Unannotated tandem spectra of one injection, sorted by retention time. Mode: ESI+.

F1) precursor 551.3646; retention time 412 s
[98.9807]=0.231
[104.1083]=0.622
[117.9603]=0.187
[156.9487]=0.191
[184.0758]=1.000
[191.1054]=0.196
[195.1046]=0.218
[199.0666]=0.231
[210.0448]=0.200
[222.9937]=0.204
[233.1270]=0.191
[293.1685]=0.378
[323.1301]=0.187
[323.2697]=0.187
[353.7019]=0.218
[354.0613]=0.262
[356.6952]=0.253
[364.3894]=0.209
[371.1604]=0.200
[382.3479]=0.298
[389.3066]=0.213
[408.0466]=0.280
[438.8067]=0.213
[445.2822]=0.333
[475.3117]=0.213
[531.3832]=0.213
[548.3704]=0.307
[549.3497]=0.258

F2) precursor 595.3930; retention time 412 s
[91.0591]=0.235
[97.0654]=0.250
[104.1086]=0.454
[120.9666]=0.418
[131.0860]=0.219
[135.1203]=0.235
[139.1125]=0.209
[184.0740]=1.000
[189.9872]=0.224
[196.9717]=0.255
[251.0931]=0.224
[272.2147]=0.270
[278.0878]=0.255
[286.3159]=0.255
[298.2792]=0.235
[309.0862]=0.214
[323.1766]=0.245
[326.1316]=0.230
[400.6786]=0.275
[411.2996]=0.230
[429.2923]=0.327
[435.2161]=0.224
[471.2762]=0.260
[491.2468]=0.311
[509.2631]=0.791
[535.2739]=0.510
[537.2781]=0.332
[566.9717]=0.224

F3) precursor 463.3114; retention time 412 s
[86.9288]=0.275
[104.1046]=0.251
[112.0528]=0.193
[125.0546]=0.193
[148.0717]=0.213
[150.0686]=0.753
[155.0098]=0.208
[168.0813]=1.000
[169.0857]=0.213
[175.1142]=0.217
[187.0959]=0.203
[192.0613]=0.203
[253.1219]=0.217
[284.8427]=0.246
[289.1431]=0.242
[291.1010]=0.203
[292.2944]=0.676
[323.9678]=0.266
[337.1570]=0.270
[342.2228]=0.203
[349.8011]=0.227
[350.1653]=0.213
[365.1839]=0.203
[380.1910]=0.217
[384.1636]=0.256
[408.2436]=0.208
[448.3427]=0.217
[461.2643]=0.285

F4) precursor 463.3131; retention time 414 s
[137.0962]=0.710
[150.0716]=0.539
[155.0642]=0.579
[157.0732]=0.566
[168.0773]=0.934
[181.1250]=0.619
[187.0277]=0.671
[197.0190]=0.539
[206.1257]=0.500
[218.0813]=0.513
[225.1624]=0.513
[227.1349]=0.539
[227.1649]=0.829
[292.0387]=0.552
[292.2973]=0.474
[293.1895]=0.658
[302.8820]=0.474
[308.1454]=0.566
[310.3049]=0.842
[324.1503]=0.500
[333.1633]=1.000
[377.2045]=0.526
[377.2741]=0.487
[378.1831]=0.552
[387.1376]=0.487
[401.1684]=0.632
[458.1515]=0.526
[461.7755]=0.526

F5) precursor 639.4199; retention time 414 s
[157.1231]=0.518
[184.0753]=0.482
[206.0514]=0.494
[246.0753]=0.422
[253.1357]=0.554
[258.2806]=0.446
[275.1844]=0.542
[291.1381]=0.542
[293.1775]=0.518
[294.1923]=0.771
[321.1508]=0.482
[350.3445]=0.458
[363.1743]=0.482
[363.2426]=0.422
[365.1417]=1.000
[366.1807]=0.482
[369.2224]=0.651
[373.0721]=0.410
[378.2953]=0.410
[379.2133]=0.434
[392.3162]=0.458
[429.6779]=0.410
[452.3210]=0.446
[469.1740]=0.687
[491.2679]=0.494
[496.2787]=0.506
[501.7428]=0.434
[636.4533]=0.771

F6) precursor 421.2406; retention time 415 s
[109.1018]=0.110
[135.0809]=0.110
[140.0765]=0.135
[145.1029]=0.132
[146.9819]=0.146
[166.0814]=0.115
[171.0608]=0.129
[191.1548]=0.157
[197.0190]=0.152
[199.0917]=0.112
[201.0031]=0.126
[203.1676]=0.126
[218.0990]=0.124
[223.9695]=0.118
[260.2387]=0.110
[261.1707]=0.135
[274.2444]=0.129
[285.1046]=0.112
[293.1330]=0.118
[301.8715]=0.118
[341.1373]=0.124
[349.0828]=0.135
[357.1461]=0.112
[359.2631]=0.115
[389.2612]=0.141
[390.2730]=0.194
[418.4523]=0.152
[419.2804]=1.000

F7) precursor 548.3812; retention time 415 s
[104.1055]=0.245
[113.0578]=0.091
[120.9687]=0.116
[124.0794]=0.101
[125.1102]=0.116
[128.0953]=0.099
[133.0807]=0.086
[174.1462]=0.101
[176.9996]=0.086
[184.0732]=1.000
[185.0771]=0.114
[253.1503]=0.101
[256.1325]=0.101
[267.1452]=0.089
[277.1127]=0.095
[277.1764]=0.089
[279.1521]=0.097
[344.1989]=0.097
[365.3020]=0.097
[369.1919]=0.108
[376.7718]=0.091
[378.3032]=0.137
[388.2428]=0.091
[431.4414]=0.091
[445.2504]=0.101
[458.4413]=0.091
[545.4678]=0.093
[546.3447]=0.089

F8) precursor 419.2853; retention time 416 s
[96.0913]=0.598
[109.1039]=0.437
[111.0458]=0.540
[121.0585]=0.437
[127.0792]=0.667
[137.0916]=0.552
[143.0603]=0.540
[149.0274]=0.437
[161.0998]=0.563
[171.0634]=0.506
[197.0470]=0.425
[209.0968]=0.437
[210.9688]=0.552
[212.1267]=0.667
[216.9278]=0.437
[237.0035]=0.632
[253.0807]=0.552
[267.0575]=0.517
[283.1253]=0.574
[288.2386]=0.471
[293.1318]=1.000
[303.1143]=0.437
[333.1307]=0.494
[369.9841]=0.586
[372.2654]=0.713
[381.3754]=0.460
[391.1582]=0.437
[399.2256]=0.517

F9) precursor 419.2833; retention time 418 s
[114.9426]=0.723
[126.0268]=0.625
[127.0297]=0.542
[131.0973]=0.764
[139.1124]=0.486
[155.0692]=0.542
[156.0621]=0.681
[169.0467]=0.556
[174.9798]=0.584
[175.0219]=0.542
[235.1288]=0.597
[236.9298]=0.597
[249.1359]=0.514
[287.1514]=0.736
[292.1237]=0.500
[293.1350]=1.000
[305.2107]=0.611
[320.1280]=0.528
[335.1825]=0.514
[355.1253]=0.570
[357.2288]=0.542
[360.2936]=0.500
[360.8983]=0.542
[375.2028]=0.542
[389.2617]=0.708
[395.9315]=0.542
[417.2740]=0.681
[417.3257]=0.653

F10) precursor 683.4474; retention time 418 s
[95.0853]=0.690
[124.9966]=1.000
[138.8824]=0.655
[197.0106]=1.000
[263.1395]=0.741
[272.3294]=0.759
[291.1245]=0.741
[291.1958]=0.690
[315.2114]=0.810
[320.1743]=0.690
[361.1744]=0.690
[390.2846]=0.690
[394.7047]=0.759
[396.0978]=0.982
[403.2759]=0.724
[407.2425]=0.724
[408.2392]=0.707
[410.8330]=0.672
[412.2623]=0.793
[413.2744]=0.707
[420.3107]=0.776
[496.0791]=0.724
[557.0142]=0.810
[578.4962]=0.793
[625.1503]=0.965
[625.3942]=0.707
[669.2864]=0.724
[680.5115]=0.741

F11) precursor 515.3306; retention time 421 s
[115.0730]=0.518
[139.0679]=0.518
[139.1101]=0.434
[140.1402]=0.530
[152.1095]=0.446
[161.1352]=0.422
[163.1017]=0.434
[184.0755]=0.422
[190.1107]=0.458
[235.1229]=0.494
[240.0189]=0.699
[249.1039]=0.434
[250.2077]=0.542
[270.3200]=0.554
[279.1543]=1.000
[289.2194]=0.614
[293.1284]=0.482
[327.1640]=0.518
[333.1636]=0.458
[372.7803]=0.422
[444.7763]=0.506
[447.3026]=0.542
[457.2720]=0.855
[460.2845]=0.506
[470.4082]=0.566
[474.4053]=0.518
[478.2974]=0.434
[513.0903]=0.446

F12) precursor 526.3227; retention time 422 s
[98.9835]=0.182
[104.1075]=0.199
[111.1214]=0.155
[155.0123]=0.243
[167.1091]=0.172
[171.0713]=0.216
[173.0182]=0.155
[179.1378]=0.149
[181.0823]=0.155
[184.0728]=0.453
[194.9768]=0.152
[217.0716]=0.166
[223.1424]=0.145
[234.1543]=0.196
[239.1563]=0.189
[287.1517]=0.159
[313.2712]=0.159
[317.0554]=0.169
[335.0298]=0.176
[341.3062]=1.000
[342.3072]=0.372
[343.3135]=0.233
[352.4154]=0.159
[355.2982]=0.189
[365.1864]=0.166
[379.8574]=0.145
[408.9034]=0.162
[524.3846]=0.253

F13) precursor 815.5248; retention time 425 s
[113.1021]=0.683
[178.0390]=0.583
[265.2162]=0.600
[270.3033]=1.000
[279.1538]=0.467
[351.2128]=0.533
[356.3189]=0.450
[366.1653]=0.583
[387.2314]=0.483
[388.2386]=0.734
[389.2668]=0.450
[420.2820]=0.567
[420.9759]=0.417
[422.7828]=0.567
[432.2352]=0.500
[448.2790]=0.450
[501.2389]=0.433
[548.8754]=0.417
[567.4102]=0.500
[570.7955]=0.616
[588.7903]=0.533
[591.2898]=0.583
[661.3187]=0.533
[703.9225]=0.467
[740.9434]=0.483
[760.2349]=0.650
[813.2389]=0.433
[813.4886]=0.517

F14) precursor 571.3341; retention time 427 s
[111.1255]=0.128
[137.0286]=0.117
[162.9745]=0.115
[203.1845]=0.120
[234.9976]=0.120
[246.0816]=0.117
[248.1810]=0.110
[263.1282]=0.112
[270.3296]=0.125
[273.2136]=0.130
[279.1556]=0.158
[291.1789]=0.143
[291.2346]=0.115
[293.1718]=1.000
[294.1800]=0.232
[297.1732]=0.110
[301.1453]=0.875
[302.1432]=0.783
[303.1696]=0.112
[342.1820]=0.110
[392.1861]=0.138
[416.7521]=0.112
[452.2745]=0.168
[454.1430]=0.128
[473.3130]=0.120
[485.3130]=0.112
[513.2251]=0.110
[559.0925]=0.117

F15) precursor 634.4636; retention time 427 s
[121.0672]=0.612
[133.0845]=1.000
[166.0916]=0.471
[177.1125]=0.624
[180.1032]=0.494
[187.0658]=0.494
[210.1889]=0.482
[221.1339]=0.518
[227.0659]=0.612
[237.1137]=0.577
[259.7541]=0.471
[267.1614]=0.506
[270.3120]=0.612
[274.2377]=0.494
[279.1640]=0.612
[291.2289]=0.859
[311.1258]=0.541
[325.1652]=0.565
[335.1206]=0.471
[363.2198]=0.588
[379.1552]=0.529
[399.1101]=0.518
[465.6885]=0.647
[485.1990]=0.565
[487.6704]=0.553
[492.2963]=0.482
[631.2962]=0.482
[632.3739]=0.482

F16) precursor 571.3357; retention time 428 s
[104.1166]=0.149
[127.1419]=0.122
[153.0902]=0.122
[163.1498]=0.128
[167.1166]=0.117
[184.0727]=0.144
[199.8984]=0.117
[235.1226]=0.130
[291.1973]=0.139
[293.1693]=0.342
[294.1762]=0.136
[300.2138]=0.125
[301.1424]=1.000
[302.1443]=0.410
[315.1901]=0.122
[361.1629]=0.111
[389.3100]=0.111
[401.0845]=0.128
[410.1272]=0.111
[411.2606]=0.141
[440.1162]=0.111
[451.1576]=0.130
[486.4052]=0.139
[501.2567]=0.114
[504.3585]=0.111
[507.2814]=0.114
[519.3707]=0.136
[551.2625]=0.160

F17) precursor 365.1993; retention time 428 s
[76.9017]=0.279
[107.0554]=0.310
[125.0968]=0.240
[134.9999]=0.228
[139.1053]=0.272
[148.1127]=0.272
[153.0533]=1.000
[153.1272]=0.260
[156.1790]=0.354
[157.0158]=0.279
[161.1451]=0.253
[166.1300]=0.266
[167.1063]=0.272
[179.1215]=0.405
[197.0217]=0.279
[205.9799]=0.266
[217.9960]=0.266
[223.0677]=0.348
[238.8914]=0.228
[257.1420]=0.329
[275.1777]=0.386
[276.0666]=0.285
[283.2523]=0.335
[284.8793]=0.260
[299.0872]=0.272
[299.2111]=0.247
[329.8438]=0.272
[363.2880]=0.253

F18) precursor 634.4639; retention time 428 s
[119.0521]=0.326
[121.0662]=0.385
[133.0820]=0.489
[177.1116]=0.933
[179.1429]=0.326
[204.1331]=0.311
[209.1161]=0.311
[248.2091]=0.304
[253.1944]=0.319
[265.1644]=0.319
[270.3148]=1.000
[272.3227]=0.304
[291.2273]=0.674
[306.0074]=0.341
[331.1608]=0.304
[341.1591]=0.319
[343.1545]=0.304
[355.2168]=0.326
[357.2475]=0.363
[366.1425]=0.607
[371.1791]=0.311
[388.2426]=0.304
[399.2133]=0.333
[447.2304]=0.444
[501.4127]=0.311
[504.2691]=0.311
[577.2330]=0.370
[606.0989]=0.385

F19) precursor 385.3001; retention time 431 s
[95.0872]=0.887
[99.0579]=0.726
[109.0623]=0.645
[109.1018]=0.629
[114.0546]=0.710
[114.1269]=0.774
[131.0859]=0.742
[134.0950]=0.645
[136.9342]=0.952
[137.0986]=0.871
[149.0929]=0.613
[151.1144]=1.000
[158.0976]=0.661
[174.9851]=0.629
[179.1030]=0.677
[181.0527]=0.887
[189.0555]=0.822
[192.0612]=0.742
[211.0179]=0.710
[213.1105]=0.726
[223.1690]=0.645
[239.1377]=0.774
[254.1424]=0.710
[270.3097]=0.693
[272.3229]=0.822
[279.1175]=0.742
[306.0528]=0.758
[324.3260]=0.710

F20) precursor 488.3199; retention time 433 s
[118.9205]=0.043
[120.9657]=0.100
[145.9996]=0.052
[164.0150]=0.059
[168.0774]=0.043
[176.9928]=0.700
[177.1272]=0.038
[195.0046]=0.139
[216.8985]=0.051
[217.1560]=0.044
[268.2029]=0.044
[288.1601]=0.042
[294.3148]=0.047
[308.9524]=0.047
[312.3269]=0.060
[365.2964]=0.079
[377.1911]=0.040
[401.1570]=0.040
[406.1861]=0.045
[427.2633]=0.189
[445.2675]=1.000
[445.3474]=0.039
[446.2728]=0.315
[447.1539]=0.044
[447.2797]=0.126
[447.3265]=0.049
[448.2862]=0.091
[461.2227]=0.084

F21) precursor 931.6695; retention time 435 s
[198.0511]=0.052
[323.2724]=0.078
[331.1242]=0.067
[373.0446]=0.067
[376.2420]=0.054
[387.1291]=0.062
[423.2921]=0.060
[448.3132]=0.078
[449.3368]=0.051
[450.3388]=0.093
[451.2542]=0.051
[464.3058]=0.051
[465.1124]=0.060
[466.3273]=1.000
[467.3320]=0.279
[467.4030]=0.059
[468.3419]=0.389
[468.7680]=0.068
[469.3511]=0.220
[470.3571]=0.062
[534.3126]=0.058
[561.3008]=0.050
[569.2600]=0.055
[761.1122]=0.055
[800.1010]=0.068
[816.1920]=0.051
[821.0950]=0.050
[835.2939]=0.055

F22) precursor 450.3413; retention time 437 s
[105.0712]=0.193
[135.0253]=0.197
[147.0246]=0.197
[179.0682]=0.228
[182.0595]=0.189
[205.1181]=0.202
[230.2076]=0.189
[240.0771]=0.211
[261.0515]=0.193
[280.2977]=0.333
[289.1885]=0.263
[293.1757]=0.219
[294.3116]=0.281
[311.8738]=0.202
[321.2433]=0.219
[333.2139]=0.202
[358.3392]=0.206
[367.1523]=0.193
[368.0300]=0.189
[376.2961]=0.434
[387.2901]=0.202
[403.1917]=0.290
[418.2972]=0.211
[432.3214]=1.000
[433.3268]=0.329
[437.2356]=0.272
[445.2374]=0.360
[448.3032]=0.197

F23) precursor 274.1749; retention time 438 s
[102.9299]=0.142
[107.0821]=0.139
[118.9192]=0.230
[120.9336]=0.178
[120.9533]=0.148
[136.9313]=1.000
[137.9410]=0.130
[148.9616]=0.136
[150.0714]=0.148
[154.9421]=0.659
[164.1504]=0.148
[166.0864]=0.148
[173.9570]=0.145
[174.9507]=0.227
[175.9102]=0.133
[176.9783]=0.136
[192.9602]=0.124
[198.9765]=0.136
[210.9772]=0.196
[211.1276]=0.139
[216.1837]=0.154
[216.9422]=0.157
[230.0687]=0.142
[237.1564]=0.154
[246.9470]=0.151
[247.0471]=0.148
[258.0246]=0.127
[272.2931]=0.151

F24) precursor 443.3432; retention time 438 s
[121.0678]=0.477
[121.0741]=0.570
[136.0820]=0.465
[165.0841]=1.000
[171.0008]=0.419
[192.9613]=0.558
[195.0932]=0.453
[223.1301]=0.453
[233.1218]=0.488
[243.7795]=0.453
[245.1082]=0.419
[249.1066]=0.419
[273.1707]=0.419
[282.0677]=0.733
[293.1716]=0.453
[294.3116]=0.407
[299.1766]=0.430
[315.1512]=0.430
[319.1315]=0.442
[334.1155]=0.500
[335.1386]=0.488
[345.1889]=0.535
[366.8625]=0.558
[383.1589]=0.942
[389.2274]=0.535
[391.2129]=0.488
[399.2211]=0.605
[415.7610]=0.558

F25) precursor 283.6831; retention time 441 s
[57.0433]=0.731
[109.0664]=0.522
[135.1109]=0.642
[136.9308]=1.000
[146.9692]=0.702
[152.0994]=0.761
[155.1063]=0.672
[157.0757]=0.642
[164.1504]=0.567
[174.9823]=0.911
[182.0690]=0.791
[184.0050]=0.657
[184.0671]=0.582
[184.1076]=0.537
[185.1186]=0.687
[194.9904]=0.507
[201.1272]=0.612
[205.1496]=0.522
[221.9485]=0.537
[228.9381]=0.612
[234.0039]=0.687
[236.7306]=0.627
[237.0186]=0.731
[254.2469]=0.672
[256.9867]=0.687
[268.2131]=0.642
[280.1024]=0.806

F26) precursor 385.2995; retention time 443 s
[123.0416]=0.767
[135.1154]=0.667
[145.1050]=0.700
[147.1042]=0.650
[149.0976]=0.600
[153.0556]=0.783
[158.0974]=0.650
[167.1035]=0.900
[175.0717]=0.633
[176.1108]=0.650
[181.0417]=0.617
[189.0935]=0.600
[192.9556]=0.667
[195.1214]=0.650
[212.1263]=0.633
[212.9155]=0.684
[216.0986]=0.633
[230.0172]=0.783
[236.9662]=0.750
[243.1117]=0.667
[251.1872]=0.767
[279.0107]=0.650
[279.1436]=0.700
[288.8398]=0.650
[309.1555]=1.000
[310.8937]=0.717
[316.0207]=0.617
[364.3164]=0.667

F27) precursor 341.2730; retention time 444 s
[104.1064]=0.758
[109.0518]=0.470
[109.0664]=0.636
[111.0835]=1.000
[121.0869]=0.773
[133.0678]=0.500
[135.0831]=0.758
[151.0776]=0.606
[152.9966]=0.560
[163.0760]=0.424
[166.0607]=0.576
[184.0698]=0.424
[185.0783]=0.364
[186.9241]=0.636
[195.1015]=0.546
[210.9714]=0.606
[220.1257]=0.485
[222.0196]=0.485
[227.0117]=0.606
[251.8755]=0.379
[251.9987]=0.454
[253.0329]=0.470
[254.9519]=0.591
[285.1648]=0.606
[291.1515]=0.576
[291.2059]=0.454
[298.1310]=0.606
[324.3600]=0.394

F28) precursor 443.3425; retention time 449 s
[128.1110]=0.800
[132.0859]=0.550
[135.0947]=0.817
[140.9234]=1.000
[155.0072]=0.533
[164.0459]=0.750
[179.1482]=0.650
[183.0226]=0.734
[191.0997]=0.583
[197.9783]=0.667
[199.0607]=0.633
[199.1197]=0.884
[207.1026]=0.717
[217.1886]=0.850
[221.0835]=0.567
[233.1917]=0.567
[244.0780]=0.600
[244.8965]=0.616
[273.1773]=0.567
[284.1784]=0.833
[296.0522]=0.567
[304.2378]=0.616
[305.1306]=0.667
[320.2418]=0.850
[330.2198]=0.583
[342.2076]=0.567
[415.2013]=0.550
[419.1729]=0.600

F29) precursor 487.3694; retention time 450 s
[105.0020]=0.571
[131.0837]=0.643
[141.0038]=0.600
[166.0917]=0.571
[177.1082]=0.686
[208.0648]=0.657
[210.8733]=0.628
[247.1193]=0.600
[263.2397]=0.571
[301.1043]=0.543
[315.1585]=0.614
[339.0928]=0.700
[361.1935]=0.557
[367.1894]=1.000
[373.0914]=0.600
[376.2555]=0.657
[376.3199]=0.585
[377.2210]=0.557
[414.7029]=0.743
[419.1870]=0.771
[424.2331]=0.843
[429.3439]=0.585
[430.2351]=0.543
[431.2785]=0.628
[443.3039]=0.557
[444.1382]=0.585
[445.2737]=0.985
[473.3175]=0.671

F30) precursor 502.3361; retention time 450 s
[119.0870]=0.176
[120.9637]=0.224
[150.0910]=0.204
[176.9925]=0.412
[198.0961]=0.208
[202.1249]=0.164
[204.0650]=0.184
[236.1565]=0.164
[239.1254]=0.160
[248.1340]=0.188
[254.0504]=0.172
[258.2775]=0.156
[259.1578]=0.200
[261.1771]=0.192
[292.6786]=0.164
[309.0965]=0.164
[312.9400]=0.184
[323.8315]=0.168
[338.7960]=0.228
[375.2898]=0.168
[379.1502]=0.172
[380.1519]=0.176
[385.1743]=0.188
[409.2211]=0.188
[415.3070]=0.168
[433.1822]=0.264
[459.2865]=1.000
[460.2881]=0.212

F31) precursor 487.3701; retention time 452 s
[161.0645]=1.000
[171.8610]=0.825
[182.1633]=0.737
[188.1537]=0.702
[205.0558]=0.667
[205.0843]=0.983
[222.9343]=0.702
[226.0715]=0.632
[230.1416]=0.702
[233.1100]=0.685
[279.1177]=0.737
[281.0663]=0.807
[295.0056]=0.825
[304.9503]=0.754
[315.2118]=0.649
[321.9006]=0.685
[325.1707]=0.737
[367.1875]=0.719
[378.9348]=0.719
[383.2047]=0.772
[388.1765]=0.685
[399.2219]=0.877
[403.2804]=0.825
[428.8372]=0.772
[429.3072]=0.737
[439.1696]=0.807
[475.3118]=0.685
[485.3323]=0.649

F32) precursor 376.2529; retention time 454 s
[110.1019]=0.464
[122.0723]=0.339
[136.1100]=0.714
[137.0264]=0.482
[137.0943]=0.428
[143.0865]=0.366
[174.0911]=0.482
[182.1191]=0.402
[198.9486]=0.393
[199.1199]=0.411
[202.1250]=0.438
[206.0487]=0.411
[207.0813]=0.375
[227.0630]=0.447
[227.9485]=0.339
[231.0874]=0.500
[241.0219]=0.393
[241.9405]=0.438
[264.1254]=0.616
[265.1257]=0.438
[272.0274]=0.384
[291.1518]=0.339
[299.0599]=0.428
[303.2252]=0.366
[313.0914]=0.420
[317.2064]=0.339
[357.2327]=0.339
[374.3054]=1.000

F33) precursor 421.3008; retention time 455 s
[111.0857]=0.465
[124.1193]=0.412
[133.0989]=0.833
[149.0954]=0.351
[167.1105]=0.526
[168.9873]=0.333
[174.0491]=0.307
[181.1250]=0.631
[184.1240]=0.342
[195.0628]=0.377
[208.1309]=0.316
[209.1198]=0.377
[222.7411]=0.386
[250.1435]=1.000
[251.1523]=0.535
[266.1735]=0.342
[286.9762]=0.447
[306.2757]=0.342
[308.1875]=0.333
[309.1385]=0.412
[311.9479]=0.342
[357.3080]=0.324
[384.1127]=0.342
[401.3055]=0.588
[403.2385]=0.465
[403.2802]=0.605
[404.2870]=0.790
[419.2713]=0.807

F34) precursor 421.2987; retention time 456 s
[107.0864]=0.622
[123.0788]=0.297
[147.1165]=0.291
[149.0662]=0.311
[167.1064]=0.277
[179.1430]=0.311
[183.1342]=0.331
[187.0141]=0.297
[190.1161]=0.291
[209.0766]=0.277
[250.1441]=1.000
[251.1434]=0.372
[272.1916]=0.338
[281.1429]=0.378
[295.0020]=0.291
[295.0704]=0.291
[305.9345]=0.324
[309.2016]=0.311
[309.3276]=0.311
[363.1821]=0.297
[381.2316]=0.284
[385.2643]=0.304
[401.3060]=0.311
[403.2864]=0.446
[404.2885]=0.311
[419.1977]=0.284
[419.2707]=0.480
[419.3124]=0.284

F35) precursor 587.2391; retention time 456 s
[111.1213]=0.488
[172.1872]=0.720
[213.0727]=0.525
[226.9520]=0.500
[236.1218]=0.561
[256.1963]=0.537
[264.1770]=0.610
[269.0811]=0.549
[283.9162]=0.512
[286.3056]=0.769
[307.1891]=0.573
[309.2050]=0.659
[311.1891]=0.573
[311.2542]=1.000
[349.1796]=0.525
[376.2505]=0.537
[379.8921]=0.537
[385.1744]=0.561
[392.1783]=0.549
[483.2211]=0.488
[487.3761]=0.598
[527.2112]=0.720
[528.2033]=0.586
[541.2924]=0.500
[542.4368]=0.610
[543.2423]=0.586
[583.8909]=0.598
[584.3975]=0.635

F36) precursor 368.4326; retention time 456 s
[111.0437]=0.474
[113.0028]=0.449
[114.0929]=0.526
[120.1340]=0.526
[130.9447]=0.500
[131.0860]=0.590
[136.1169]=0.500
[154.9255]=0.487
[166.1202]=0.551
[170.9957]=0.577
[176.1164]=0.551
[177.0871]=0.744
[186.9842]=0.500
[194.0911]=1.000
[195.0990]=0.461
[195.1240]=0.474
[205.1554]=0.461
[212.0455]=0.474
[229.1220]=0.551
[254.2852]=0.539
[256.2991]=0.577
[257.1273]=0.641
[263.1300]=0.474
[270.1857]=0.628
[291.1960]=0.551
[293.1010]=0.564
[318.8794]=0.551
[333.2833]=0.539

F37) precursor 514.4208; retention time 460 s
[97.9103]=0.121
[98.9846]=0.162
[101.0647]=0.124
[104.1109]=0.220
[105.1121]=0.121
[109.0706]=0.116
[135.0023]=0.116
[145.1076]=0.138
[147.0754]=0.116
[169.1373]=0.116
[173.0132]=0.118
[184.0687]=0.149
[230.1381]=0.264
[235.1325]=0.132
[267.2103]=0.118
[269.1920]=0.135
[286.2008]=0.229
[310.1226]=0.121
[317.8495]=0.157
[342.2599]=1.000
[342.3056]=0.132
[368.8249]=0.141
[398.3296]=0.124
[430.2654]=0.127
[447.2559]=0.132
[459.4091]=0.118
[511.3943]=0.190
[511.5657]=0.154

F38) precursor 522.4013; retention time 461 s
[98.9851]=0.195
[104.1071]=1.000
[125.0005]=0.168
[148.1150]=0.230
[149.0976]=0.164
[175.1508]=0.180
[181.0271]=0.488
[184.0747]=0.598
[185.0837]=0.180
[226.1489]=0.191
[228.2398]=0.230
[240.0994]=0.527
[257.1110]=0.168
[267.1912]=0.184
[269.1591]=0.191
[279.0939]=0.176
[281.2493]=0.180
[300.0240]=0.164
[317.0832]=0.188
[319.2274]=0.164
[326.1777]=0.195
[373.1486]=0.160
[409.1723]=0.195
[461.1850]=0.164
[466.3283]=0.172
[485.2819]=0.184
[501.3055]=0.164
[519.2571]=0.195

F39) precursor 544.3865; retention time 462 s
[77.0116]=0.277
[98.0935]=0.284
[104.1083]=0.773
[124.0748]=0.284
[146.9812]=0.284
[148.0811]=0.376
[266.0985]=0.277
[267.1977]=0.312
[271.0497]=0.305
[279.1172]=0.298
[282.9207]=0.270
[285.8609]=0.312
[291.1447]=0.284
[302.2071]=0.298
[319.0781]=0.284
[333.2174]=0.376
[333.2756]=0.312
[337.1235]=0.362
[346.9549]=0.277
[379.2075]=0.291
[383.2272]=0.270
[388.2395]=0.369
[405.0521]=0.333
[432.4833]=0.312
[461.3218]=0.298
[485.2984]=1.000
[486.3067]=0.270
[542.3591]=0.284

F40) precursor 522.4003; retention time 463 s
[55.9631]=0.079
[65.9736]=0.073
[103.0955]=0.092
[104.1081]=0.731
[125.0017]=0.324
[139.1075]=0.073
[151.1068]=0.070
[166.0657]=0.097
[181.0264]=0.220
[184.0075]=0.079
[184.0744]=1.000
[185.0801]=0.137
[199.0352]=0.123
[235.1407]=0.090
[239.1250]=0.075
[240.0980]=0.339
[241.1069]=0.082
[244.2768]=0.071
[252.2039]=0.090
[294.1645]=0.081
[302.2238]=0.071
[303.0926]=0.090
[369.1684]=0.092
[393.2267]=0.084
[397.1913]=0.077
[400.9685]=0.115
[461.2617]=0.097
[520.3140]=0.095

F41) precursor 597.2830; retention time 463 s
[153.0925]=0.292
[161.0919]=0.320
[183.0800]=0.272
[189.1045]=0.333
[191.1077]=0.286
[197.1081]=0.286
[209.0503]=0.326
[215.1313]=0.286
[223.1270]=0.279
[234.1407]=0.286
[236.1764]=0.279
[237.1317]=0.272
[284.1587]=0.408
[295.1929]=0.286
[348.2572]=0.395
[366.0583]=0.388
[389.2507]=0.497
[399.1373]=0.286
[425.2414]=0.306
[450.2951]=0.313
[458.0784]=0.313
[466.0573]=0.313
[481.3437]=0.299
[512.3635]=0.517
[553.2815]=1.000
[554.2836]=0.538
[595.3745]=0.286
[597.2806]=0.517

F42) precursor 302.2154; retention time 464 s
[90.0949]=0.336
[105.0689]=0.368
[107.0862]=0.328
[109.1017]=0.344
[117.0732]=0.552
[119.0857]=1.000
[123.1168]=0.352
[131.0856]=0.368
[133.1032]=0.632
[135.0797]=0.336
[135.1161]=0.352
[137.0985]=0.400
[141.0746]=0.472
[143.0845]=0.592
[145.1066]=0.464
[145.1201]=0.352
[149.1335]=0.360
[150.0665]=0.336
[152.0185]=0.336
[157.1031]=0.336
[159.1152]=0.344
[161.1047]=0.336
[162.1016]=0.408
[165.1004]=0.400
[186.1359]=0.360
[189.1622]=0.496
[190.1379]=0.336
[200.1152]=0.360

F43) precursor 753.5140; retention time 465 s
[168.1086]=0.115
[251.2158]=0.106
[272.9504]=0.112
[276.1185]=0.121
[290.2184]=0.124
[331.3021]=0.129
[336.9922]=0.141
[372.3112]=0.132
[375.2934]=0.118
[375.3242]=0.132
[388.2457]=1.000
[389.2523]=0.339
[389.3038]=0.135
[390.1941]=0.121
[390.2786]=0.135
[391.2445]=0.118
[391.3311]=0.187
[391.3626]=0.112
[392.3069]=0.149
[394.2975]=0.129
[396.2523]=0.106
[407.0576]=0.115
[429.3354]=0.129
[475.4717]=0.109
[525.2476]=0.109
[569.3605]=0.106
[647.3845]=0.109
[709.3857]=0.129

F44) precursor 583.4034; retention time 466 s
[105.0693]=0.191
[109.1018]=0.191
[173.1312]=0.166
[184.0726]=0.187
[209.0276]=0.174
[214.1955]=0.170
[215.1403]=0.199
[223.0975]=0.170
[233.1796]=0.178
[265.0705]=0.166
[269.1756]=0.183
[296.1482]=0.178
[302.2070]=1.000
[302.7192]=0.224
[303.1418]=0.195
[303.2111]=0.481
[304.6685]=0.187
[307.1888]=0.195
[356.2326]=0.170
[365.2444]=0.183
[374.3071]=0.220
[378.3379]=0.187
[417.2967]=0.178
[437.0237]=0.199
[438.3186]=0.174
[446.2798]=0.183
[470.8395]=0.178
[580.8922]=0.183

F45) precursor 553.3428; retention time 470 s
[110.0058]=0.472
[119.0842]=1.000
[121.0690]=0.488
[121.1110]=0.456
[169.1011]=0.488
[179.0869]=0.744
[183.1125]=0.488
[193.1014]=0.560
[195.0717]=0.592
[197.1322]=0.560
[199.1169]=0.640
[199.1484]=0.616
[201.0918]=0.640
[207.1115]=0.616
[211.1503]=0.504
[215.1082]=0.520
[217.1205]=0.664
[223.0916]=0.728
[234.1409]=0.560
[235.1441]=0.464
[237.1628]=0.880
[239.1444]=0.504
[251.1290]=0.592
[300.1483]=0.592
[352.2267]=0.584
[533.2374]=0.488
[551.3068]=0.568
[551.3555]=0.704

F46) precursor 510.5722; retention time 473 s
[106.0160]=0.463
[133.0851]=0.408
[135.1319]=0.417
[139.1476]=0.509
[162.9757]=0.408
[165.1619]=0.417
[181.0233]=0.500
[184.0767]=1.000
[193.0914]=0.398
[201.0483]=0.472
[203.1059]=0.463
[207.1042]=0.408
[237.1597]=0.602
[239.1100]=0.426
[245.1210]=0.537
[252.1064]=0.408
[254.2831]=0.973
[255.1524]=0.408
[282.3121]=0.408
[286.3160]=0.444
[327.3402]=0.408
[349.1982]=0.519
[391.2802]=0.435
[447.2830]=0.426
[490.3553]=0.500
[492.5553]=0.417
[493.5514]=0.658
[508.3149]=0.408

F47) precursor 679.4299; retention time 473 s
[109.8723]=0.869
[151.1462]=0.623
[222.1711]=0.688
[233.0734]=0.754
[247.2038]=0.804
[277.1459]=0.721
[278.1806]=0.688
[330.0971]=0.623
[353.2676]=0.656
[362.9242]=0.672
[365.2674]=0.705
[374.3035]=0.688
[383.1810]=0.623
[393.2551]=0.672
[413.2856]=0.705
[455.2976]=0.705
[466.2171]=0.688
[490.2760]=0.656
[502.4833]=0.639
[504.0684]=0.705
[517.7667]=0.721
[521.1416]=0.639
[534.9856]=0.623
[554.3074]=0.738
[572.3901]=0.672
[598.2606]=0.639
[616.6651]=0.804
[677.4234]=1.000

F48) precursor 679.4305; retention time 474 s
[116.9895]=0.485
[118.0748]=0.475
[179.1030]=0.384
[223.0888]=0.424
[277.1459]=0.444
[293.1453]=0.424
[312.3699]=0.434
[319.2562]=0.404
[353.2666]=0.424
[367.2251]=0.394
[373.2083]=0.565
[373.2990]=0.424
[374.2109]=0.707
[402.1258]=0.525
[403.1921]=0.535
[407.2506]=0.515
[421.2557]=1.000
[425.2668]=0.495
[431.9046]=0.586
[457.0957]=0.424
[478.4451]=0.485
[491.1268]=0.394
[516.8568]=0.404
[597.9490]=0.444
[616.2598]=0.505
[677.1849]=0.525
[677.4200]=0.404
[677.4843]=0.879

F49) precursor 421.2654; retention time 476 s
[97.1045]=0.378
[123.1168]=0.331
[125.0589]=0.677
[139.0067]=0.441
[153.0555]=1.000
[171.0695]=0.433
[175.0613]=0.402
[204.1530]=0.339
[224.1094]=0.331
[235.1257]=0.425
[250.1727]=0.323
[251.0991]=0.339
[279.1572]=0.347
[293.1906]=0.347
[294.1746]=0.378
[309.1321]=0.339
[309.1724]=0.315
[312.8517]=0.378
[333.1995]=0.354
[341.2510]=0.347
[344.1913]=0.417
[345.2371]=0.307
[350.1656]=0.315
[362.2250]=0.480
[365.1416]=0.331
[401.2001]=0.331
[401.2958]=0.331
[418.3543]=0.378

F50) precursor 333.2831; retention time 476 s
[53.8981]=0.045
[80.9916]=0.046
[91.0533]=0.045
[109.0996]=0.089
[110.1019]=0.040
[123.0864]=0.048
[123.1146]=0.042
[150.0933]=0.059
[157.0208]=0.041
[165.0938]=0.054
[169.0234]=0.050
[171.0399]=0.050
[177.0896]=0.039
[178.1240]=0.056
[180.0711]=0.038
[182.1161]=0.052
[194.0834]=0.040
[195.0896]=0.202
[211.1045]=0.047
[224.1292]=1.000
[224.2487]=0.047
[225.1295]=0.090
[291.1652]=0.039
[293.1792]=0.040
[297.2245]=0.046
[313.2039]=0.064
[318.1687]=0.045
[331.2093]=0.046

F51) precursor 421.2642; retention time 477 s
[113.8379]=0.232
[118.0922]=0.199
[135.0489]=0.232
[149.0249]=0.208
[153.0547]=1.000
[157.1032]=0.185
[171.0645]=0.204
[177.1321]=0.246
[190.1161]=0.190
[193.0887]=0.213
[193.1081]=0.232
[203.1421]=0.270
[204.1191]=0.190
[248.7866]=0.194
[249.1101]=0.190
[254.1425]=0.218
[258.2776]=0.194
[275.1417]=0.213
[283.1856]=0.190
[304.0888]=0.303
[309.1320]=0.569
[309.1911]=0.204
[310.1367]=0.218
[321.1546]=0.251
[333.1998]=0.213
[361.2071]=0.194
[361.2362]=0.204
[419.2829]=0.777

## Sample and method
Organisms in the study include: Acropora, Porites
Acquired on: maXis
Study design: Coral holobionts on remote reef islands were sampled along transects across the interface with competing algae or other corals. Samples A to E run from coral, through the interaction zone, into the competitor. The study tests how self versus non-self interactions change the coral metabolome.
This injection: method: maXis qTOF positive mode; extract: 70% methanol; transect sample: B; material: coral or algae tissue disc; setting: Vostok island
Dataset: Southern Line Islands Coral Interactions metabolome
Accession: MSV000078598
